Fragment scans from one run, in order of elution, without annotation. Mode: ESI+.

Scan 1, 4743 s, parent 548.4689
[114.9117;63.4,119.8614;57.0,120.9947;100.0,133.0839;74.5,188.7736;57.8,269.3276;60.5,305.1408;61.0,338.3070;79.9,354.2010;69.4,418.1186;64.6,456.1909;61.3,474.1281;61.5,479.8269;66.4,519.6809;61.3]

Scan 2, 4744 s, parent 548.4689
[461.5085;11.5,471.4930;14.5,489.5004;13.1,490.4025;13.8,502.5862;8.2,503.4891;10.5,506.4301;7.7,512.4431;10.5,513.4407;8.7,529.7413;16.1,530.5706;100.0,531.5634;58.1,532.3934;7.8,539.9395;12.8]

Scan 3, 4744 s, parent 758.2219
[149.0448;45.6,167.0552;12.7,184.0732;100.0,221.0840;25.1,225.0426;21.4,239.0947;16.3,281.0510;38.1,285.0095;13.0,299.0617;70.5,341.0173;23.6,344.9763;16.0,355.0699;22.6,359.0285;51.8,415.0360;27.0]

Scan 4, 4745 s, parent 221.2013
[117.9212;0.5,137.0595;0.5,160.9267;1.7,165.0546;0.6,179.1068;0.7,193.1224;0.5,221.2011;100.0]

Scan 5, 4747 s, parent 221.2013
[107.0816;3.2,125.1634;5.7,137.1104;9.5,146.9964;10.1,150.1712;5.0,161.9702;6.9,163.1037;21.6,165.1314;17.2,175.1829;14.1,178.1559;3.0,179.0596;15.2,193.1116;24.4,203.2208;100.0,204.1790;7.1]

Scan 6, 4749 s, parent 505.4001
[281.2090;60.8,282.2224;27.3,283.1970;73.9,343.2058;29.6,391.3219;25.3,417.3602;67.2,421.1365;26.0,445.4692;72.4,447.3356;100.0,462.8354;36.6,469.7786;39.2,488.4111;43.3,489.2558;31.1,497.0471;95.4]

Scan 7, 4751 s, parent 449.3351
[85.1114;7.5,141.1268;41.3,143.1542;12.8,289.1060;23.1,290.1851;45.4,291.1933;68.1,308.1935;13.6,309.2692;21.7,389.3960;30.5,405.2530;8.9,413.4330;15.1,431.5128;100.0,432.5290;16.4,433.2372;16.8]

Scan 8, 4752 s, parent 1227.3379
[591.8639;6.6,598.4679;8.3,642.9915;5.8,827.0942;7.6,1086.3335;5.8,1096.9495;7.4,1109.2565;8.5,1139.9900;8.1,1167.2493;8.5,1167.9542;8.7,1169.0690;8.3,1182.5629;6.0,1209.7151;18.6,1210.5956;100.0]

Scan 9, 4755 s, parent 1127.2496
[814.8883;15.4,895.0044;15.7,958.0562;21.2,977.3995;15.7,1021.5383;16.3,1032.1365;19.1,1039.1925;19.3,1049.2727;20.2,1063.1566;16.6,1065.3491;20.1,1067.2443;32.5,1068.3121;21.3,1109.0497;100.0,1110.4801;18.2]

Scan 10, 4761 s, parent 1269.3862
[603.9685;4.6,679.9662;4.3,815.8812;4.5,849.4589;9.8,865.9069;5.8,921.0409;5.2,1060.4624;5.2,1121.3292;5.2,1197.3503;3.9,1209.2968;5.1,1210.2065;11.4,1224.3987;9.6,1251.5266;14.1,1252.6749;100.0]

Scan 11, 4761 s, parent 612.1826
[149.0447;34.8,221.0840;37.4,223.0800;14.5,239.0945;24.4,281.0511;13.3,285.0093;41.2,286.0094;16.8,287.0064;30.4,299.0617;23.6,301.0585;19.3,355.0696;72.0,356.0702;44.5,357.0674;100.0,402.9818;18.7]

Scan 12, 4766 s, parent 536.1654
[149.0449;39.8,167.0554;12.8,221.0842;8.8,223.0635;9.3,239.0947;5.8,281.0512;55.1,299.0618;100.0,341.0179;7.4,344.9763;13.0,359.0285;16.0,415.0365;54.8,417.8571;5.6,476.8700;13.3,503.1070;8.5]

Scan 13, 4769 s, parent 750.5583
[361.3387;22.1,364.3030;66.0,387.3569;35.1,390.4111;75.1,392.3984;32.3,536.6647;15.3,620.5010;15.8,626.7767;33.2,690.6769;40.5,707.7631;19.3,715.8009;19.9,732.1079;60.4,732.7936;100.0,733.8302;36.9]

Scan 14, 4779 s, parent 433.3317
[98.9842;100.0,208.9527;26.4,210.9498;35.5,212.9469;3.9,320.9191;6.9,322.9169;4.5]

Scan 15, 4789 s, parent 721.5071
[477.4652;13.9,533.5292;13.9,580.7273;23.9,595.5602;38.6,659.6415;12.4,661.7417;37.6,663.6256;28.3,678.3776;12.5,685.6316;33.6,687.0913;13.2,702.8805;51.5,703.7908;100.0,704.8604;50.7,712.7567;22.2]

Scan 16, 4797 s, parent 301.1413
[151.1078;14.8,187.2137;28.1,189.1017;24.8,199.2247;21.7,213.2636;10.6,225.1654;11.8,233.2068;15.5,240.2318;81.5,255.2387;47.1,259.2284;19.4,282.6888;33.8,283.3065;100.0,284.2513;73.9,285.6940;11.3]

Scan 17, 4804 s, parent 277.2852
[132.1463;41.4,146.1409;100.0,203.2580;3.2,217.1934;3.0,219.1518;2.2,221.2391;2.9,231.1295;2.5,235.2354;5.6,259.2433;11.4]

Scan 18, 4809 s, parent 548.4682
[105.9311;47.3,106.9233;58.3,120.9953;73.3,129.9798;50.9,133.0859;100.0,159.0710;56.3,378.0015;48.9,536.0665;46.3]

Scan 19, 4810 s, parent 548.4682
[380.4032;7.0,461.2758;8.3,471.4378;8.7,474.6909;18.1,488.4206;13.9,489.4024;15.0,490.4645;21.4,502.2411;12.6,504.5894;7.7,512.5314;7.4,513.4749;15.2,529.5769;10.1,530.6792;100.0,531.6438;49.9]

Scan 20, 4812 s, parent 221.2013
[151.1227;0.5,160.9265;1.8,161.0956;0.5,165.0551;0.8,179.1070;0.6,192.1617;0.6,193.1221;0.5,221.2009;100.0]

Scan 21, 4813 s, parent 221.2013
[99.0567;4.4,109.0930;5.1,123.1600;5.0,133.1492;6.0,148.9515;5.9,158.1108;4.5,161.1616;15.9,161.9864;4.0,165.1903;16.5,175.1782;13.7,179.1278;10.9,193.2010;20.8,203.2140;100.0,204.1881;8.7]

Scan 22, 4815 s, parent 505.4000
[281.1569;9.2,283.1348;9.4,297.2924;5.7,416.7729;10.9,417.4953;8.3,419.6600;8.1,445.4626;11.2,446.3738;6.5,447.3799;6.3,459.5255;10.5,487.5271;100.0,488.4689;15.7,489.2124;12.3,497.1092;14.5]

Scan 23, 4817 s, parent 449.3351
[141.1343;28.4,142.1788;28.8,289.2302;20.9,290.2913;51.4,291.2406;50.8,308.2748;19.9,309.2586;15.9,389.2990;12.1,391.2673;17.1,406.3387;6.2,413.3732;6.2,431.4040;100.0,433.2837;12.6,440.4926;6.5]

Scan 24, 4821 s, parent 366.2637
[240.2814;28.3,268.2799;18.2,291.3626;12.4,303.3406;19.0,305.7916;40.7,307.2108;27.7,308.2661;25.3,309.0610;17.0,320.3880;22.8,323.3166;17.5,324.3163;23.0,330.3917;33.8,347.3726;14.6,349.3734;100.0]

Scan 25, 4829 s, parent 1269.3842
[349.1738;11.0,681.7712;10.1,708.7806;12.5,738.8265;11.5,965.2030;18.8,1038.1370;10.1,1093.3518;11.0,1119.2991;10.3,1194.9697;12.4,1195.8606;14.2,1233.3857;24.5,1239.5609;11.0,1251.5884;20.3,1252.5249;100.0]

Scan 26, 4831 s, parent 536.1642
[149.0449;46.3,167.0554;15.4,221.0842;10.0,223.0634;10.3,239.0947;6.4,281.0511;56.4,299.0618;100.0,326.9654;4.2,341.0175;8.7,344.9763;23.2,359.0286;16.6,415.0365;42.6,417.8570;9.2,476.8703;9.6]

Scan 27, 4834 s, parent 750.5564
[364.3252;50.9,387.3361;28.6,390.4029;49.1,609.8425;19.7,626.7010;32.4,633.8579;10.4,690.6588;31.6,692.7006;17.1,694.7864;12.8,705.9548;11.8,715.8031;17.8,732.8369;100.0,733.7653;32.5,734.4386;13.0]

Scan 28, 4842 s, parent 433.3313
[98.9842;100.0,208.9529;21.6,210.9499;27.7,212.9466;3.3,320.9184;4.4,322.9167;3.0]

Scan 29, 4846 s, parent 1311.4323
[372.3495;4.9,525.6960;4.3,740.5792;5.3,949.1116;5.7,1046.2620;4.1,1124.8779;7.5,1172.4098;7.6,1226.6342;9.6,1235.9089;4.0,1256.3191;4.6,1280.0464;4.3,1284.0642;6.1,1293.3840;12.7,1294.6656;100.0]

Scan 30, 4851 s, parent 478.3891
[263.1920;6.2,264.7156;9.5,393.2801;5.7,404.3999;5.9,415.4863;6.7,418.4356;15.3,419.3624;11.9,420.4097;18.7,433.4278;11.6,443.4933;11.6,447.4481;11.5,460.4684;100.0,461.4937;66.0,469.7160;11.5]

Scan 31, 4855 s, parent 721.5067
[184.0809;31.2,493.5717;15.7,549.4777;14.0,580.5975;20.3,594.7357;14.3,595.5392;49.7,633.5088;14.3,661.6100;56.8,662.6102;21.3,663.6312;28.9,685.8794;34.5,702.9194;52.8,703.7839;100.0,704.6758;55.7]

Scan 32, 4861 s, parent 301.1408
[129.0387;11.7,155.1791;10.3,170.9959;12.3,173.1188;16.5,183.0732;12.8,203.1912;10.1,241.2477;16.8,245.0813;35.4,258.2281;11.2,259.2189;17.1,267.2112;10.7,270.1066;10.4,283.2462;100.0,284.2393;72.0]

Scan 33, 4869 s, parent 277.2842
[132.0799;31.8,146.1412;100.0,203.1865;3.6,217.2424;2.5,219.2346;2.1,221.1708;3.2,235.2562;7.4,249.2887;2.9,259.3071;13.5]

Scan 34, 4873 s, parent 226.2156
[99.1073;4.3,100.0946;18.1,150.1452;11.6,166.1231;69.5,167.1829;100.0,168.1142;7.0,169.1636;4.7,184.2078;2.7,193.1958;3.7,208.2096;21.6,209.2479;12.8]

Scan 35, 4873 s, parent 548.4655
[93.0288;74.0,95.0861;100.0,97.1203;69.0,109.0998;77.6,209.0436;84.0,224.9734;77.5,234.0754;77.6,354.8931;79.1,398.4398;81.0,516.2820;79.7,522.7336;96.7]

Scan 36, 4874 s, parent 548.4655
[379.3140;8.4,418.8304;9.0,437.0502;7.5,463.3192;7.7,471.5710;12.4,475.3777;58.4,488.1610;13.8,489.2050;8.6,504.5393;8.5,530.5046;100.0,531.5417;83.5,532.3419;15.0,539.4669;7.8,540.3424;9.0]

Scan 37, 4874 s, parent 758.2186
[149.0447;50.6,167.0553;14.7,184.0731;100.0,221.0839;19.2,225.0426;24.5,239.0946;13.8,281.0508;31.0,285.0097;16.6,299.0615;60.8,341.0175;19.8,344.9756;22.8,355.0689;11.2,359.0281;39.9,415.0364;11.6]

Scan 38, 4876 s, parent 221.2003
[160.9265;2.0,221.2009;100.0]

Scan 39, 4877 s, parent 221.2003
[60.9100;6.1,81.0879;4.2,123.1239;5.6,129.1245;4.1,135.1516;13.7,151.1021;5.6,161.1548;21.0,165.1043;19.8,175.2206;38.2,175.9139;3.7,179.2212;38.8,179.9467;5.1,203.2254;100.0,204.1416;6.1]

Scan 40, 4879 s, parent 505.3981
[281.2067;11.1,283.1965;23.3,343.3619;7.9,355.2757;13.3,405.3534;9.2,417.3490;18.0,431.4064;14.4,443.4318;7.0,446.3302;9.8,447.4007;13.8,461.4717;7.6,487.5171;100.0,488.4062;17.1,497.2321;26.2]

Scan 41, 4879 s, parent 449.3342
[109.1358;8.0,141.1843;61.4,289.2521;22.1,290.1958;62.5,291.1984;99.9,295.3214;8.5,307.3621;10.2,308.2969;27.0,309.3156;28.4,389.3904;25.1,391.4023;23.8,413.4512;17.4,431.4767;100.0,433.3099;38.6]

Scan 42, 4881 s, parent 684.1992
[132.1382;13.5,149.0447;24.9,221.0839;29.8,225.0426;28.5,239.0945;18.9,281.0509;11.0,285.0096;19.6,299.0616;15.2,341.0176;43.8,355.0695;55.8,359.0284;100.0,400.9846;9.9,429.0884;33.8,552.6072;80.6]

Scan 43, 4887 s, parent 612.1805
[149.0448;12.4,221.0842;21.5,223.0808;7.7,239.0946;14.5,281.0511;8.0,285.0090;9.6,287.0068;8.6,299.0618;12.8,301.0586;10.2,355.0699;61.3,356.0705;41.3,357.0676;100.0,402.9828;7.9,417.0348;14.0]

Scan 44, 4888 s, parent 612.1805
[223.1457;2.9,281.1110;4.6,283.1307;5.8,355.0750;58.3,356.0899;40.4,357.0714;100.0,371.1091;2.8,372.1965;2.9,373.0937;4.9,417.1449;3.1,579.3496;5.7,593.7033;8.0,594.7130;8.9,595.5428;11.2]

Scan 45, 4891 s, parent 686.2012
[149.0447;47.8,221.0843;45.9,225.0430;41.0,239.0944;28.5,341.0170;32.4,343.0163;42.4,355.0696;42.9,356.0701;27.0,357.0674;46.0,359.0286;82.9,360.0291;43.9,361.0259;100.0,431.0862;37.0,554.6140;25.7]

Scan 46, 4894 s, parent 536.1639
[149.0450;48.9,167.0555;16.4,221.0843;10.0,223.0634;9.3,239.0949;6.3,281.0514;56.7,299.0620;100.0,326.9658;3.9,341.0179;7.4,344.9766;20.3,359.0288;15.3,415.0369;43.9,417.8577;9.2,476.8705;9.6]

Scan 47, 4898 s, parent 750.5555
[184.1053;9.8,364.4099;34.7,386.7814;16.1,387.4706;19.0,390.4363;26.0,626.7017;25.6,637.6525;9.5,662.6322;11.2,665.5822;18.1,690.8275;21.7,708.9277;10.8,715.5483;15.0,732.6952;100.0,733.7175;32.6]

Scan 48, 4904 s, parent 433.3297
[98.9843;100.0,208.9529;21.0,210.9499;28.0,212.9471;4.0,320.9189;4.2,322.9159;3.0]

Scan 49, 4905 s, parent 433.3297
[127.1410;10.8,141.1204;17.7,209.1201;8.5,210.9585;9.9,275.1433;27.6,289.1433;25.2,293.2855;6.4,307.3474;6.4,319.0384;9.5,320.9976;100.0,322.0123;9.2,323.0288;70.2,415.4221;27.4,416.3612;16.7]

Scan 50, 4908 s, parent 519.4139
[281.1291;12.1,295.3332;4.2,388.3713;4.1,389.3587;4.9,457.5397;7.9,459.2905;9.1,460.5268;5.4,461.4457;21.6,473.6628;4.9,477.4254;4.1,483.4948;7.4,501.4963;100.0,502.5500;13.7,503.3149;13.5]

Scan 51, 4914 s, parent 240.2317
[141.0786;7.8,143.1181;2.2,154.1944;2.2,164.2076;12.3,169.1880;3.2,180.1136;10.7,181.1855;100.0,182.2167;2.5,194.2221;2.3,198.2173;2.1,222.1752;12.2,223.2162;18.5]

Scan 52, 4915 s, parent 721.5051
[184.1395;17.7,595.5016;17.7,597.6263;8.8,599.8096;10.1,633.7812;12.9,636.6027;12.9,645.7693;17.3,661.7924;49.7,663.5764;20.9,685.8417;21.3,686.8176;12.5,702.9020;45.6,703.7513;100.0,704.8226;29.8]

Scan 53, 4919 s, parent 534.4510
[385.2525;8.9,415.9428;8.0,446.0943;8.0,446.9782;9.4,449.3134;19.5,474.5197;35.9,475.6814;19.4,476.4888;19.1,492.5576;10.9,498.4836;10.8,515.9298;9.5,516.5645;100.0,517.5103;75.8,525.3615;8.3]

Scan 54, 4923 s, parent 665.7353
[338.3781;0.8,352.3936;11.6,353.3971;4.1,356.3895;1.4,646.7217;5.6,647.7267;3.9,665.7365;100.0]

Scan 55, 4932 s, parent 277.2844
[132.1323;100.0,133.0301;2.3,151.1869;4.7,178.2101;3.6,201.1958;5.0,203.1830;22.1,217.1761;15.8,219.2509;10.0,231.2181;10.7,241.3011;3.1,259.2511;33.7,260.2232;6.0,261.3281;2.4]

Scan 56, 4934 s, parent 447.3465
[85.1117;10.9,99.1189;13.0,141.1168;65.0,149.0595;4.4,289.1339;100.0,307.2180;31.7,429.4716;3.6,431.1241;11.9]

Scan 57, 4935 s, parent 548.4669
[98.0234;62.0,100.0246;56.7,120.9954;100.0,133.0861;75.2,141.0711;60.9,174.1906;62.2,230.8102;59.3,286.8059;66.9,325.9071;62.4,347.4154;61.8]

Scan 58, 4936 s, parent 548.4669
[362.2537;8.6,418.3480;13.3,463.3588;10.4,471.3884;18.0,475.5018;53.7,488.4349;32.8,489.3803;8.7,490.5241;29.3,512.5761;12.7,513.5407;13.7,530.6494;100.0,531.4902;88.8,539.3947;18.4,540.1455;15.7]

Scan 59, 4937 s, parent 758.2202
[149.0448;42.6,167.0552;14.3,184.0732;100.0,221.0842;22.2,225.0426;23.1,239.0947;16.1,281.0511;36.8,285.0096;13.1,299.0617;73.9,341.0176;23.6,344.9761;15.9,355.0696;24.1,359.0284;50.9,415.0360;26.2]

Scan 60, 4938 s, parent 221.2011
[151.1228;0.5,160.9268;1.5,165.0547;0.8,179.1069;0.8,193.1221;0.5,221.2011;100.0]

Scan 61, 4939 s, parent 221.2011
[99.0579;3.5,104.0412;4.7,147.0982;6.5,161.1918;41.6,161.9896;3.1,164.0709;4.6,165.0962;12.6,175.1638;4.8,177.1829;9.1,180.0291;7.3,191.2436;5.1,193.2458;10.2,203.1124;100.0,204.0720;8.9]

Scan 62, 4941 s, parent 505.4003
[253.2487;8.9,281.1253;11.0,282.1564;6.6,283.1558;23.0,417.3465;11.7,431.4709;10.2,445.4762;23.2,447.4271;14.3,459.7021;9.5,461.5079;7.3,469.4015;15.0,487.4761;100.0,488.4285;18.4,496.9990;27.1]

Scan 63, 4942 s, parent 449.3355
[99.0848;15.3,141.1580;43.0,142.1454;35.2,289.3503;15.9,290.2943;47.2,291.2291;67.7,309.3102;21.4,389.3674;23.6,393.4532;6.8,413.4321;7.3,420.0549;7.0,431.4616;100.0,432.4243;28.7,433.2046;15.8]

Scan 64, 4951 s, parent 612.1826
[149.0449;13.0,221.0842;20.8,223.0806;7.0,239.0946;14.6,281.0522;7.2,285.0096;10.4,287.0065;7.9,299.0618;15.5,301.0587;13.0,355.0700;62.7,356.0705;42.7,357.0677;100.0,402.9828;8.3,417.0349;14.0]

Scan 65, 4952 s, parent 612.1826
[221.1455;3.7,281.0594;4.4,283.1858;5.5,355.0974;54.8,356.1176;43.1,357.1023;100.0,371.2220;2.5,372.3278;3.1,373.2609;5.0,552.5455;3.8,579.3188;7.2,593.5371;5.2,594.6448;7.8,595.4580;8.1]

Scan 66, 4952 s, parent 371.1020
[133.0856;8.4,149.0448;6.6,181.0852;5.3,240.0572;7.1,254.0748;7.5,267.0000;8.0,285.0096;100.0,299.0636;8.6,329.0836;7.2,333.3223;5.3,348.7133;6.2,352.3945;39.5,353.3984;10.9,355.0705;32.2]

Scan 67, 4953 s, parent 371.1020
[129.0184;2.6,147.0816;4.2,241.2460;2.7,259.3037;13.3,311.2615;2.3,353.3194;6.1,355.1274;100.0,355.7554;3.8]

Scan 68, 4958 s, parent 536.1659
[149.0451;47.0,167.0556;16.3,221.0844;9.4,223.0636;10.2,239.0951;7.0,281.0515;54.4,299.0621;100.0,326.9661;3.8,341.0182;7.0,344.9768;20.2,359.0289;16.6,415.0370;42.5,417.8576;10.4,476.8706;10.1]

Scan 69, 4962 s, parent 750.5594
[184.1165;12.8,364.3549;40.2,387.0592;20.7,390.2107;25.6,607.6506;13.0,626.7483;22.6,636.6841;11.0,665.7030;11.8,689.8280;12.6,690.6844;17.9,691.7949;10.8,714.6677;12.8,732.6064;100.0,733.6108;25.8]

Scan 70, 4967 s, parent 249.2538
[118.1227;37.1,132.1383;100.0]

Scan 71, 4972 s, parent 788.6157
[184.0518;100.0,603.7084;37.8,699.6637;3.8,700.6234;4.2,725.9453;3.7,728.7260;10.6,729.7242;9.4,730.7203;5.9,746.8998;4.5,752.2557;4.6,753.3021;3.8,770.1522;14.0,771.0322;42.2,771.8175;20.5]

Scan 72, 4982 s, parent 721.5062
[184.0633;20.9,533.6113;16.7,595.4561;17.6,632.6338;11.1,645.7324;14.4,661.4922;65.0,662.5808;14.9,663.5363;18.6,675.7501;14.4,685.8165;15.0,702.8312;44.5,703.7449;100.0,704.8926;21.9,712.7246;11.6]

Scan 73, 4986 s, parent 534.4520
[247.2605;8.5,269.2463;7.2,351.4315;9.6,446.5122;7.5,474.2696;36.5,475.3427;14.1,476.4251;22.7,491.8450;8.5,498.3554;8.0,499.5198;16.0,500.5296;10.3,515.4552;15.2,516.4735;100.0,517.4707;86.1]

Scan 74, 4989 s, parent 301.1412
[177.1905;12.5,179.0286;27.5,194.0109;9.1,198.2349;8.5,223.1806;14.6,239.2793;9.1,241.1984;12.1,245.3015;32.0,255.2971;19.0,259.2652;15.0,273.2960;9.4,282.3515;35.5,283.2725;100.0,284.1532;18.6]

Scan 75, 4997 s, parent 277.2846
[132.1242;48.9,146.1918;100.0,203.1675;5.9,221.2691;3.7,235.2362;4.1,259.2660;12.4,260.2262;3.7]

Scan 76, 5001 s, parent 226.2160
[86.1173;38.2,100.1310;30.6,122.1414;3.1,141.1167;22.3,150.1571;19.3,152.1501;2.0,166.1650;100.0,167.1846;86.7,180.1872;6.2,184.1766;8.4,193.2476;4.1,208.2007;23.2,209.1992;13.9]

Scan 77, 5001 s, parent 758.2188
[149.0448;32.1,167.0553;11.0,184.0732;100.0,221.0840;23.6,225.0428;17.2,239.0948;17.0,281.0510;37.9,299.0616;77.9,341.0175;19.3,355.0696;34.9,359.0283;49.4,415.0362;42.0,429.0885;22.0,503.1076;11.4]

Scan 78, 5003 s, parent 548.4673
[111.1176;72.9,125.1293;69.2,133.0861;100.0,182.1121;65.6,252.7633;74.1,266.1512;66.8,309.3177;64.1,364.8034;77.8,468.3657;73.9,488.4129;80.3]

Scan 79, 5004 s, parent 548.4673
[306.3225;9.9,362.0816;12.7,461.4165;10.9,463.2716;8.8,475.5735;50.1,488.4621;17.2,489.4556;18.0,490.4071;11.5,491.3787;10.5,503.4661;10.4,512.8088;27.0,529.5424;20.7,530.5437;92.7,531.5467;100.0]

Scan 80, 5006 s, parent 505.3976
[223.2145;5.9,283.1857;16.5,345.3443;9.9,361.0283;6.5,417.2516;12.1,431.4841;7.4,445.5090;23.5,447.2897;20.1,460.9607;5.9,470.3538;10.3,476.1934;7.4,487.5441;100.0,488.5574;9.3,497.0471;8.9]

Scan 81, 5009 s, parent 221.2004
[151.1228;0.5,160.9268;1.6,165.0547;0.8,179.1065;0.6,192.1617;0.6,221.2011;100.0]

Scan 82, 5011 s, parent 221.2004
[103.0718;2.4,122.0621;5.2,123.1266;7.5,139.0842;3.3,147.1560;3.1,161.0869;29.5,177.1237;6.8,179.1231;27.7,193.2464;27.8,203.1917;100.0]

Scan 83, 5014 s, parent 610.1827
[149.0448;13.9,221.0842;25.0,239.0946;16.5,281.0512;10.8,285.0096;30.6,296.3308;7.9,297.3344;7.3,299.0617;20.6,353.3971;8.8,355.0698;100.0,400.9848;10.7,415.0367;9.4,418.9955;8.0,591.6629;10.6]

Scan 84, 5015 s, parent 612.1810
[149.0448;20.0,221.0841;29.0,223.0806;11.5,239.0947;18.3,285.0095;26.3,286.0094;11.9,287.0068;17.2,299.0617;18.3,301.0588;15.6,355.0697;62.9,356.0702;36.0,357.0672;100.0,402.9827;14.4,417.0345;12.0]

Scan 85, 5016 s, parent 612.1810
[221.1535;5.7,267.0492;2.4,281.1025;3.7,283.0390;4.3,355.1205;55.7,356.0643;40.9,357.0988;100.0,371.2172;2.9,373.2406;4.4,552.5265;2.7,579.1420;10.5,593.6185;5.0,594.6523;7.9,595.4915;10.5]

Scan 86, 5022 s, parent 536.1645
[149.0448;51.8,167.0554;16.1,221.0841;10.7,223.0635;9.8,239.0948;6.0,281.0511;58.3,299.0617;100.0,326.9644;4.5,341.0178;7.8,344.9762;21.2,359.0284;15.7,415.0364;46.0,417.8571;10.2,476.8700;10.1]

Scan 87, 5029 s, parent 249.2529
[118.1227;36.7,132.1382;100.0]

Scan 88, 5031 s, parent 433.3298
[98.9842;100.0,208.9530;20.5,210.9498;28.2,212.9468;3.5,320.9191;4.1,322.9155;4.1]

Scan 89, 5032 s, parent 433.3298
[127.1440;8.7,141.0377;12.2,208.9079;5.9,210.9759;9.6,275.1259;21.4,289.1728;14.6,307.2371;6.1,318.9970;12.1,320.9402;100.0,321.9538;8.6,322.9431;78.7,375.3472;5.3,415.4622;19.9,416.3966;12.2]

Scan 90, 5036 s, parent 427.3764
[128.9713;11.8,185.1141;42.4,203.1105;8.4,269.2303;100.0,287.2464;25.9,297.3586;12.7,309.2536;3.2,313.3177;4.8,315.2893;69.8,343.2041;6.3,367.3788;9.2,369.3590;3.7,395.4607;3.5,410.3807;15.2]

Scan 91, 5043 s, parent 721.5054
[108.0262;3.7,118.0843;3.8,184.0733;100.0,185.0774;6.1,197.0777;3.8,254.1303;3.9,307.9340;3.9,457.9766;3.5,469.8888;4.1,567.7886;4.0,596.3204;3.8,619.5090;4.2,633.8196;3.8,691.4940;3.8]

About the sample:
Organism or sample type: Homo sapiens
Acquired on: LTQ Orbitrap Velos
Treatment: icMERS-CoV infection
Material: primary lung fibroblasts
Time: 48 h
Method: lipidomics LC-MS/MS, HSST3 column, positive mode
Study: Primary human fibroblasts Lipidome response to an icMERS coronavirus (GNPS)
